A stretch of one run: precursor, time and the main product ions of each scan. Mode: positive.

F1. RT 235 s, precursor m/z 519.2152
95.050 / 437, 121.102 / 520, 127.077 / 395, 137.057 / 437, 141.087 / 479, 184.106 / 500, 185.078 / 395, 190.119 / 541, 197.132 / 416, 205.122 / 437, 221.058 / 437, 221.135 / 458, 235.078 / 416, 247.940 / 479, 277.167 / 395, 279.113 / 479, 281.144 / 500, 290.124 / 395, 295.189 / 395, 298.161 / 416, 299.935 / 395, 301.135 / 416, 313.162 / 395, 321.177 / 728, 325.192 / 395, 331.978 / 395, 339.131 / 395, 341.188 / 479, 343.053 / 437, 352.115 / 458, 362.124 / 541, 417.191 / 562, 439.228 / 416, 499.002 / 666, 507.498 / 999, 509.494 / 416

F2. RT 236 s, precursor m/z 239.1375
96.092 / 45, 103.049 / 47, 105.033 / 535, 106.035 / 110, 109.102 / 45, 122.064 / 47, 123.112 / 42, 141.026 / 47, 163.075 / 999, 164.078 / 173, 167.109 / 45, 193.099 / 45, 195.141 / 64, 223.131 / 80

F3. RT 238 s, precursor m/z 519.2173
107.084 / 538, 119.015 / 513, 127.070 / 589, 151.073 / 718, 160.992 / 461, 171.119 / 513, 175.090 / 487, 177.090 / 487, 187.118 / 564, 215.028 / 487, 234.119 / 487, 236.107 / 487, 237.079 / 487, 245.130 / 538, 261.079 / 487, 261.114 / 513, 262.105 / 999, 267.159 / 538, 279.158 / 743, 287.125 / 513, 294.015 / 538, 311.051 / 513, 319.947 / 513, 331.171 / 692, 337.946 / 487, 342.151 / 589, 357.256 / 513, 385.117 / 513, 398.168 / 487, 417.158 / 513, 423.202 / 564, 423.234 / 487, 463.277 / 461, 487.236 / 589, 489.473 / 513, 498.500 / 487

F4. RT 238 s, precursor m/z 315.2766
105.032 / 101, 106.042 / 45, 109.102 / 49, 149.060 / 237, 150.060 / 77, 170.107 / 49, 189.130 / 47, 192.114 / 41, 212.201 / 999, 213.172 / 49, 213.204 / 233, 230.069 / 66, 255.914 / 41, 263.149 / 45, 300.228 / 45, 313.180 / 47, 313.211 / 41

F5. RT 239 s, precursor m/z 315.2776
105.035 / 80, 132.968 / 45, 149.057 / 111, 212.201 / 999, 213.202 / 201

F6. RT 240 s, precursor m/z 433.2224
95.088 / 151, 97.101 / 116, 99.045 / 285, 101.059 / 110, 102.062 / 128, 111.043 / 493, 111.064 / 151, 113.060 / 180, 121.062 / 134, 127.076 / 331, 135.079 / 122, 137.060 / 139, 138.097 / 128, 139.106 / 134, 155.070 / 790, 163.005 / 116, 171.096 / 139, 173.080 / 447, 197.011 / 145, 199.096 / 128, 217.106 / 406, 225.109 / 122, 225.153 / 116, 246.140 / 128, 261.108 / 122, 261.131 / 232, 268.784 / 122, 289.146 / 168, 319.165 / 116, 341.195 / 122, 345.155 / 221, 389.183 / 999, 390.188 / 163, 415.233 / 128, 417.258 / 116, 431.277 / 128

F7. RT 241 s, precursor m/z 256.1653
105.033 / 176, 163.076 / 999, 164.080 / 170, 239.127 / 49

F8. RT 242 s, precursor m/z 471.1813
95.088 / 531, 121.062 / 404, 128.838 / 510, 133.083 / 489, 147.106 / 999, 160.016 / 425, 163.144 / 446, 172.080 / 425, 181.083 / 999, 183.106 / 553, 191.122 / 531, 200.155 / 425, 227.125 / 489, 233.081 / 425, 239.175 / 319, 249.146 / 425, 261.108 / 744, 275.158 / 467, 277.144 / 361, 280.896 / 489, 283.096 / 489, 287.172 / 489, 293.998 / 467, 298.237 / 446, 321.125 / 425, 338.125 / 467, 340.128 / 404, 359.669 / 531, 383.165 / 425, 398.100 / 425, 434.259 / 340, 454.157 / 425, 457.247 / 829, 468.144 / 404, 468.277 / 574, 469.278 / 489

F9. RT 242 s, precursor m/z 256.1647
103.075 / 46, 105.033 / 300, 109.105 / 64, 117.087 / 55, 163.075 / 999, 164.078 / 290, 239.129 / 66

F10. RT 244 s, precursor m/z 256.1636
105.033 / 180, 106.038 / 94, 117.091 / 116, 163.075 / 999, 164.079 / 105, 239.127 / 200, 246.099 / 43

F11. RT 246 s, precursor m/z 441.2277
91.056 / 490, 143.102 / 392, 149.097 / 999, 160.086 / 450, 161.134 / 392, 163.027 / 431, 202.182 / 372, 233.046 / 372, 248.115 / 392, 257.098 / 470, 268.136 / 431, 309.202 / 450, 347.223 / 392, 368.195 / 490, 383.987 / 372, 397.708 / 490, 425.215 / 313, 427.100 / 529, 427.314 / 431, 438.247 / 294, 439.225 / 548

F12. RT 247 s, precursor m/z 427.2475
107.086 / 534, 113.061 / 441, 117.071 / 720, 125.090 / 488, 149.097 / 488, 151.070 / 511, 175.030 / 465, 186.110 / 674, 207.143 / 581, 209.123 / 627, 211.097 / 836, 220.104 / 441, 223.102 / 674, 224.084 / 441, 230.012 / 604, 245.133 / 441, 267.183 / 441, 273.097 / 441, 277.190 / 488, 297.139 / 441, 306.172 / 488, 313.088 / 465, 351.250 / 558, 375.171 / 488, 377.267 / 813, 383.231 / 465, 384.408 / 441, 385.234 / 488, 391.186 / 534, 393.223 / 534, 396.480 / 534, 397.339 / 697, 402.165 / 743, 410.179 / 465, 413.224 / 465, 425.249 / 999

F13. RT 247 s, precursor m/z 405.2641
97.101 / 73, 112.987 / 73, 113.099 / 73, 137.064 / 73, 147.123 / 73, 153.088 / 77, 165.095 / 80, 165.129 / 84, 171.105 / 183, 179.109 / 88, 189.113 / 289, 207.103 / 80, 213.074 / 80, 217.142 / 651, 218.144 / 161, 219.149 / 77, 221.227 / 73, 224.128 / 80, 227.125 / 249, 237.104 / 77, 245.139 / 607, 246.140 / 80, 251.187 / 106, 275.102 / 99, 277.203 / 91, 299.120 / 84, 331.236 / 73, 367.265 / 77, 369.232 / 523, 370.225 / 135, 371.201 / 117, 387.237 / 999, 388.239 / 187, 390.233 / 73, 400.811 / 95, 403.205 / 139

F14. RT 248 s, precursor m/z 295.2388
95.085 / 93, 109.101 / 93, 111.079 / 134, 113.095 / 82, 122.106 / 75, 123.116 / 93, 125.097 / 93, 127.146 / 82, 130.068 / 82, 139.024 / 78, 143.083 / 89, 151.105 / 89, 158.976 / 78, 163.058 / 97, 163.109 / 145, 165.126 / 101, 173.125 / 82, 189.109 / 78, 201.155 / 82, 215.069 / 89, 231.168 / 86, 235.141 / 89, 237.229 / 93, 239.240 / 160, 241.196 / 82, 250.891 / 78, 255.170 / 78, 257.076 / 93, 257.247 / 999, 259.205 / 175, 264.105 / 82, 275.188 / 82, 275.257 / 164, 277.219 / 324, 278.221 / 112, 293.174 / 78

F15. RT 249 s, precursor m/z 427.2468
119.043 / 526, 128.083 / 657, 133.035 / 526, 161.091 / 631, 165.162 / 579, 167.930 / 526, 181.126 / 631, 187.129 / 605, 187.148 / 579, 189.123 / 500, 205.122 / 579, 207.108 / 657, 209.116 / 605, 209.152 / 815, 211.139 / 473, 225.085 / 552, 228.128 / 579, 237.147 / 605, 241.119 / 500, 249.184 / 552, 257.250 / 473, 263.091 / 526, 269.172 / 500, 275.132 / 684, 287.078 / 552, 291.151 / 552, 315.153 / 579, 347.237 / 631, 366.144 / 999, 368.287 / 526, 374.240 / 552, 387.214 / 552, 391.214 / 867, 395.289 / 631, 411.251 / 552, 416.699 / 710

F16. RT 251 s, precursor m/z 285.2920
94.072 / 368, 95.084 / 631, 97.100 / 701, 99.078 / 351, 103.076 / 999, 105.073 / 438, 117.090 / 841, 119.045 / 351, 125.096 / 771, 129.092 / 491, 133.104 / 351, 135.117 / 596, 136.121 / 368, 138.088 / 754, 139.112 / 912, 142.048 / 438, 145.122 / 386, 153.127 / 386, 159.137 / 578, 165.126 / 351, 167.143 / 876, 173.154 / 807, 181.156 / 403, 187.166 / 701, 200.200 / 368, 205.189 / 403, 215.197 / 526, 219.192 / 631, 233.210 / 368, 234.216 / 368, 235.194 / 403, 237.110 / 438, 242.179 / 403, 252.233 / 894, 253.135 / 438, 265.253 / 456

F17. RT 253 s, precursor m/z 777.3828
130.073 / 571, 131.083 / 542, 134.041 / 656, 135.084 / 599, 147.121 / 742, 199.149 / 599, 207.059 / 599, 207.126 / 628, 218.106 / 542, 219.061 / 599, 219.133 / 999, 235.130 / 542, 237.116 / 599, 243.136 / 628, 251.115 / 571, 254.164 / 599, 293.085 / 571, 307.070 / 571, 307.903 / 599, 309.143 / 742, 314.257 / 599, 342.184 / 599, 357.128 / 714, 359.198 / 571, 376.213 / 599, 383.714 / 628, 385.160 / 599, 419.232 / 542, 433.187 / 599, 477.317 / 542, 485.294 / 656, 537.241 / 628, 546.162 / 571, 574.306 / 771, 627.727 / 599, 636.695 / 628

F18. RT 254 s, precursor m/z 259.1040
93.072 / 208, 95.084 / 247, 97.063 / 247, 101.061 / 386, 103.076 / 218, 104.081 / 208, 106.039 / 228, 109.102 / 228, 111.079 / 208, 112.049 / 208, 131.105 / 148, 137.055 / 188, 141.130 / 208, 153.127 / 218, 164.085 / 257, 201.186 / 158, 204.189 / 208, 207.138 / 208, 217.056 / 247, 219.209 / 198, 220.209 / 168, 225.146 / 208, 236.097 / 257, 257.248 / 999

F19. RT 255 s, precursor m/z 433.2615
125.098 / 134, 169.123 / 65, 171.097 / 145, 180.079 / 65, 183.106 / 76, 189.111 / 193, 201.110 / 69, 209.073 / 72, 219.144 / 72, 225.117 / 72, 226.084 / 76, 227.128 / 837, 228.131 / 83, 233.119 / 83, 233.150 / 72, 235.136 / 127, 241.094 / 65, 243.126 / 69, 245.139 / 964, 246.142 / 217, 265.110 / 76, 358.237 / 72, 373.375 / 72, 377.153 / 131, 381.218 / 72, 397.222 / 413, 398.221 / 72, 400.234 / 69, 413.231 / 55, 415.233 / 999, 416.233 / 307, 430.271 / 52, 431.217 / 45, 431.299 / 69

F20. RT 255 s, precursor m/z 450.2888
97.108 / 87, 102.064 / 87, 104.107 / 72, 107.084 / 83, 148.082 / 98, 167.104 / 76, 173.078 / 83, 189.110 / 87, 190.135 / 79, 199.124 / 76, 209.041 / 79, 209.118 / 76, 213.107 / 87, 219.091 / 83, 227.126 / 500, 228.128 / 76, 245.139 / 999, 246.140 / 144, 297.225 / 83, 299.154 / 83, 301.169 / 87, 311.170 / 79, 325.088 / 87, 356.054 / 76, 397.222 / 288, 398.213 / 79, 406.422 / 83, 415.231 / 431, 416.236 / 212, 417.247 / 79, 433.205 / 155, 433.246 / 140, 434.213 / 201, 439.695 / 91, 440.266 / 87, 448.256 / 117

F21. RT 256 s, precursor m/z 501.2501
99.026 / 552, 101.045 / 605, 117.071 / 552, 127.074 / 526, 150.034 / 552, 151.112 / 789, 184.181 / 605, 189.130 / 526, 193.130 / 605, 211.154 / 631, 227.167 / 500, 233.119 / 999, 233.156 / 552, 241.133 / 447, 246.133 / 500, 256.047 / 526, 263.143 / 500, 264.153 / 500, 265.132 / 500, 271.087 / 500, 305.192 / 578, 312.299 / 421, 322.123 / 500, 328.290 / 526, 346.105 / 736, 373.233 / 552, 404.973 / 552, 421.155 / 500, 439.172 / 526, 465.288 / 684, 467.297 / 500, 469.308 / 394, 473.264 / 500, 499.244 / 710, 499.282 / 394, 499.371 / 552

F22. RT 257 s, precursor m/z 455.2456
99.043 / 636, 117.071 / 575, 127.072 / 636, 131.930 / 636, 165.057 / 666, 169.048 / 575, 175.074 / 605, 183.106 / 726, 189.089 / 817, 207.135 / 636, 216.076 / 666, 237.091 / 666, 238.179 / 575, 245.199 / 575, 245.890 / 605, 258.103 / 575, 264.108 / 817, 264.140 / 726, 265.141 / 545, 278.177 / 605, 283.167 / 605, 294.046 / 666, 295.086 / 605, 298.117 / 636, 373.187 / 605, 376.196 / 575, 384.225 / 817, 394.104 / 726, 411.182 / 636, 414.272 / 575, 417.260 / 666, 420.169 / 817, 439.266 / 726, 452.272 / 999, 453.206 / 968, 453.278 / 757

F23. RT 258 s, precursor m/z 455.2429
93.069 / 645, 105.069 / 806, 110.057 / 709, 123.079 / 612, 141.111 / 677, 142.981 / 774, 148.116 / 645, 149.097 / 612, 171.104 / 677, 185.124 / 645, 195.060 / 612, 226.082 / 741, 227.130 / 709, 239.090 / 612, 245.138 / 645, 263.081 / 677, 267.196 / 935, 287.115 / 645, 291.053 / 645, 297.187 / 838, 302.140 / 645, 304.057 / 709, 307.161 / 645, 337.160 / 645, 343.657 / 677, 368.126 / 677, 375.202 / 677, 378.208 / 677, 415.179 / 645, 417.240 / 999, 419.248 / 871, 422.303 / 645, 432.331 / 741, 452.226 / 709, 452.313 / 741, 453.246 / 709

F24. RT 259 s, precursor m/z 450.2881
126.099 / 53, 135.081 / 44, 137.094 / 58, 147.048 / 51, 154.091 / 58, 163.078 / 64, 171.106 / 53, 189.108 / 76, 190.110 / 51, 191.099 / 48, 193.124 / 51, 193.154 / 44, 195.166 / 55, 219.056 / 58, 222.156 / 46, 227.126 / 541, 228.132 / 150, 232.122 / 46, 245.138 / 269, 246.139 / 44, 255.068 / 53, 264.153 / 51, 265.136 / 48, 293.177 / 51, 339.120 / 46, 352.208 / 53, 397.218 / 71, 398.121 / 55, 398.230 / 81, 415.233 / 999, 416.230 / 276, 417.242 / 104, 433.248 / 48, 447.231 / 64

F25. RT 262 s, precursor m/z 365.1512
99.042 / 647, 125.092 / 764, 131.047 / 587, 195.096 / 558, 208.108 / 647, 214.091 / 587, 259.130 / 558, 270.086 / 587, 281.143 / 705, 296.149 / 587, 301.111 / 617, 305.115 / 558, 311.164 / 647, 321.118 / 587, 323.205 / 587, 329.180 / 587, 331.182 / 676, 331.265 / 734, 345.310 / 587, 349.192 / 558, 363.179 / 999, 363.216 / 382, 363.326 / 500

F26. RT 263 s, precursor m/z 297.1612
95.088 / 52, 103.071 / 58, 107.049 / 320, 108.053 / 52, 109.101 / 61, 135.074 / 58, 135.121 / 52, 137.092 / 55, 137.134 / 61, 143.092 / 63, 149.129 / 58, 150.012 / 52, 151.151 / 66, 159.140 / 75, 179.181 / 52, 187.175 / 75, 191.792 / 52, 201.183 / 55, 215.194 / 55, 221.230 / 80, 225.118 / 66, 227.070 / 61, 229.078 / 61, 237.116 / 72, 239.240 / 152, 241.157 / 58, 244.155 / 69, 257.175 / 72, 257.247 / 999, 258.250 / 155, 259.260 / 72, 261.176 / 58, 275.258 / 237, 276.099 / 66, 276.165 / 69, 295.209 / 58

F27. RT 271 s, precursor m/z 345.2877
105.032 / 124, 105.069 / 77, 110.104 / 63, 117.069 / 63, 129.070 / 84, 157.019 / 70, 163.076 / 200, 164.083 / 67, 177.124 / 67, 225.153 / 67, 226.217 / 999, 227.218 / 261, 232.076 / 70, 232.107 / 70, 234.098 / 70, 245.146 / 63, 247.172 / 60, 257.189 / 53, 270.103 / 74, 277.876 / 63, 281.217 / 60, 283.113 / 63, 284.249 / 77, 293.208 / 100, 309.101 / 84, 311.180 / 63, 323.009 / 63, 327.253 / 80

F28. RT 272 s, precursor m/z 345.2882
105.033 / 61, 106.038 / 78, 109.101 / 58, 113.057 / 61, 137.097 / 58, 139.113 / 55, 141.095 / 69, 163.076 / 466, 164.077 / 117, 170.057 / 61, 178.094 / 61, 187.034 / 55, 201.172 / 58, 213.136 / 69, 215.183 / 58, 221.108 / 55, 223.091 / 67, 226.139 / 55, 226.217 / 999, 227.132 / 42, 227.219 / 169, 233.082 / 67, 233.189 / 55, 248.171 / 58, 268.064 / 58, 286.257 / 53, 291.192 / 55, 293.204 / 50, 299.276 / 64, 307.199 / 55, 309.171 / 55, 327.083 / 55, 343.125 / 55, 343.190 / 50, 343.230 / 42

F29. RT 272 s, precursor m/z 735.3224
105.075 / 533, 131.086 / 444, 133.094 / 821, 142.076 / 466, 177.052 / 444, 195.063 / 466, 205.142 / 444, 226.956 / 422, 249.021 / 466, 274.940 / 466, 276.165 / 444, 305.129 / 444, 337.101 / 377, 419.158 / 577, 419.238 / 422, 438.266 / 577, 492.276 / 311, 525.240 / 444, 531.647 / 555, 543.276 / 444, 602.639 / 444, 607.348 / 488, 646.329 / 422, 647.239 / 355, 691.328 / 400, 697.405 / 466, 704.379 / 444, 714.322 / 289, 725.778 / 510, 731.902 / 555, 732.316 / 510, 732.372 / 488, 733.346 / 311, 733.405 / 999, 733.476 / 355

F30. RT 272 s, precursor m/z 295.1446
95.082 / 135, 99.048 / 76, 105.030 / 76, 116.051 / 66, 117.092 / 69, 123.083 / 80, 127.053 / 69, 128.062 / 83, 129.070 / 66, 139.108 / 69, 140.064 / 80, 152.060 / 80, 153.069 / 159, 154.078 / 62, 165.068 / 270, 168.057 / 69, 169.117 / 76, 181.067 / 76, 181.121 / 80, 182.069 / 66, 183.093 / 100, 193.064 / 93, 211.075 / 999, 212.077 / 283, 235.112 / 142, 238.093 / 66, 239.237 / 97, 251.105 / 69, 256.286 / 83, 257.246 / 508, 274.160 / 90, 275.178 / 97, 275.256 / 145, 278.220 / 104, 279.156 / 76, 280.154 / 73

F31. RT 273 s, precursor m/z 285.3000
97.099 / 156, 103.071 / 292, 111.079 / 150, 111.121 / 136, 131.105 / 116, 135.116 / 265, 137.131 / 258, 143.107 / 109, 145.066 / 163, 149.127 / 143, 153.127 / 156, 155.005 / 136, 155.977 / 129, 160.141 / 143, 164.083 / 156, 187.167 / 109, 191.173 / 258, 201.187 / 217, 207.209 / 150, 215.198 / 129, 225.147 / 129, 240.231 / 999, 241.235 / 299, 243.231 / 122, 247.244 / 116, 261.246 / 129, 265.156 / 136, 265.254 / 129, 266.206 / 136, 269.200 / 136, 283.149 / 109

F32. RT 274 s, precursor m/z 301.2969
99.111 / 43, 101.073 / 41, 107.049 / 41, 109.103 / 45, 155.104 / 47, 164.060 / 49, 240.232 / 999, 241.236 / 162, 242.233 / 55, 245.065 / 41, 257.248 / 45, 258.251 / 99, 276.264 / 41, 285.279 / 110, 287.192 / 43

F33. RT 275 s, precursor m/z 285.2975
91.054 / 69, 103.076 / 83, 106.086 / 141, 107.964 / 72, 109.102 / 72, 111.116 / 69, 117.091 / 76, 125.059 / 69, 125.094 / 145, 131.109 / 87, 132.112 / 72, 135.118 / 80, 139.112 / 83, 145.126 / 87, 149.131 / 83, 151.112 / 87, 151.973 / 72, 153.091 / 72, 163.148 / 94, 180.146 / 72, 201.184 / 127, 207.014 / 69, 215.212 / 76, 219.197 / 72, 225.218 / 65, 226.133 / 72, 231.090 / 72, 240.233 / 999, 241.233 / 242, 242.239 / 54, 249.142 / 87, 260.126 / 72, 265.143 / 76, 267.202 / 80, 269.208 / 69, 270.851 / 69

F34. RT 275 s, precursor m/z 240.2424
105.034 / 467, 105.073 / 324, 106.034 / 480, 109.101 / 260, 127.153 / 558, 129.054 / 285, 138.132 / 260, 140.069 / 260, 155.010 / 260, 163.076 / 999, 164.078 / 260, 183.174 / 260, 205.159 / 246, 217.074 / 246, 221.159 / 273

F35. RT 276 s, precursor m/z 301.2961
121.102 / 77, 196.092 / 41, 240.233 / 999, 241.235 / 150, 257.245 / 52, 258.249 / 165, 259.253 / 43, 263.107 / 47, 267.162 / 44, 276.271 / 68, 285.281 / 87

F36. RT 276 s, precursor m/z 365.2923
110.069 / 526, 126.052 / 526, 145.028 / 552, 156.073 / 973, 207.146 / 395, 240.150 / 579, 243.095 / 631, 257.972 / 526, 262.208 / 789, 263.218 / 473, 281.176 / 631, 299.072 / 631, 307.270 / 999, 308.269 / 500, 345.169 / 526, 345.206 / 500, 348.212 / 473, 363.222 / 736

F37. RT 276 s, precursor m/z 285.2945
103.072 / 169, 106.084 / 169, 107.048 / 169, 111.116 / 169, 117.093 / 186, 127.074 / 220, 131.102 / 212, 149.126 / 161, 155.065 / 186, 177.153 / 119, 181.158 / 161, 187.170 / 195, 201.189 / 195, 215.199 / 178, 219.196 / 119, 229.217 / 161, 240.232 / 999, 241.233 / 161, 243.241 / 178, 248.259 / 203, 249.215 / 195, 251.197 / 161, 254.098 / 212, 283.127 / 144

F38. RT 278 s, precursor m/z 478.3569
101.023 / 105, 117.090 / 92, 127.070 / 110, 131.086 / 87, 143.083 / 96, 184.206 / 96, 187.096 / 92, 219.135 / 92, 225.046 / 96, 228.135 / 101, 234.113 / 96, 235.097 / 96, 255.227 / 105, 257.135 / 96, 261.113 / 92, 262.111 / 96, 279.150 / 119, 298.275 / 78, 316.284 / 999, 317.284 / 270, 318.294 / 73, 326.200 / 92, 334.199 / 105, 336.245 / 115, 353.198 / 92, 365.891 / 87, 384.084 / 92, 402.201 / 101, 423.231 / 87, 441.254 / 183, 442.323 / 165, 460.280 / 73, 460.329 / 115, 472.430 / 87, 475.256 / 133, 476.301 / 101

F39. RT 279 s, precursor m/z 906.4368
105.032 / 365, 120.063 / 333, 129.059 / 349, 138.081 / 349, 197.131 / 349, 219.150 / 412, 222.112 / 317, 223.094 / 333, 229.105 / 349, 244.138 / 365, 257.100 / 270, 287.074 / 333, 337.084 / 349, 350.204 / 381, 355.417 / 349, 367.211 / 333, 385.152 / 539, 461.257 / 349, 465.275 / 317, 473.198 / 301, 519.292 / 317, 527.356 / 317, 543.264 / 507, 599.831 / 333, 601.240 / 603, 617.207 / 301, 661.264 / 317, 671.283 / 460, 685.699 / 333, 749.754 / 412, 759.337 / 555, 777.359 / 999, 778.341 / 365, 817.353 / 285, 818.351 / 270, 904.876 / 317

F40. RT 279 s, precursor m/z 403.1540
101.099 / 817, 105.069 / 727, 112.049 / 757, 118.049 / 817, 141.111 / 787, 149.095 / 727, 175.006 / 727, 183.026 / 909, 184.030 / 605, 189.119 / 666, 201.124 / 757, 208.131 / 666, 209.087 / 636, 211.029 / 848, 213.107 / 757, 227.130 / 666, 230.142 / 666, 258.050 / 787, 259.062 / 727, 263.781 / 636, 269.231 / 878, 284.077 / 757, 285.047 / 666, 287.052 / 636, 291.141 / 636, 297.087 / 605, 298.041 / 636, 313.058 / 636, 320.213 / 605, 329.071 / 817, 329.169 / 636, 330.091 / 666, 330.151 / 605, 343.086 / 605, 373.088 / 999, 387.278 / 636

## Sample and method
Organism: Homo sapiens
Instrument: maXis
Sample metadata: material: skin swab
Title: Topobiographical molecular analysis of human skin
